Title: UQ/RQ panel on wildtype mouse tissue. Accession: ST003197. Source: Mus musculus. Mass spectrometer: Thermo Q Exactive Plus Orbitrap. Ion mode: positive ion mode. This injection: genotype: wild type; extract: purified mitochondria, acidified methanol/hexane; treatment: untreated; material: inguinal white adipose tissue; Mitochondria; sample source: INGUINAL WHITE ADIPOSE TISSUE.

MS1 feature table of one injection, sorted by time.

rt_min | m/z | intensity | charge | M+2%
8.02 | 702.536 | 2.0e4 | 1 | -
8.02 | 881.647 | 1.9e4 | 1 | -
8.02 | 858.665 | 1.8e4 | - | -
8.02 | 928.715 | 1.8e4 | - | -
8.02 | 839.637 | 1.8e4 | - | -
8.02 | 751.519 | 1.7e4 | - | -
8.02 | 863.605 | 1.7e4 | - | -
8.02 | 773.426 | 1.7e4 | - | -
8.02 | 763.553 | 1.4e4 | - | -
8.02 | 628.499 | 4.3e4 | - | -
8.02 | 686.434 | 3.8e4 | - | -
8.02 | 884.681 | 3.4e4 | - | -
8.02 | 938.722 | 3.0e4 | - | -
8.02 | 879.622 | 2.7e4 | - | -
8.02 | 929.691 | 1.8e4 | 1 | -
8.02 | 656.525 | 1.8e4 | - | -
8.02 | 878.809 | 1.7e4 | - | -
8.02 | 942.699 | 1.6e4 | - | -
8.02 | 946.728 | 1.6e4 | 1 | -
8.02 | 843.700 | 1.5e4 | - | -
8.02 | 777.579 | 1.5e4 | - | -
8.02 | 813.630 | 1.4e4 | - | -
8.02 | 963.701 | 1.4e4 | - | -
8.02 | 673.525 | 1.4e4 | - | -
8.02 | 786.595 | 1.4e4 | - | -
8.02 | 717.551 | 1.3e4 | - | -
8.02 | 908.672 | 2.8e4 | - | -
8.03 | 761.585 | 1.4e4 | - | -
8.03 | 639.617 | 2.0e4 | - | -
8.03 | 788.609 | 1.9e4 | - | -
8.03 | 864.797 | 1.8e4 | - | -
8.03 | 814.641 | 1.4e4 | - | -
8.03 | 854.590 | 1.3e4 | 1 | -
8.03 | 796.543 | 1.3e4 | - | -
8.03 | 640.592 | 3.6e4 | - | -
8.03 | 810.550 | 2.4e4 | - | -
8.03 | 732.554 | 1.8e4 | - | -
8.03 | 853.736 | 1.5e4 | - | -
8.03 | 721.500 | 1.4e4 | - | -
8.03 | 624.603 | 1.3e4 | - | -
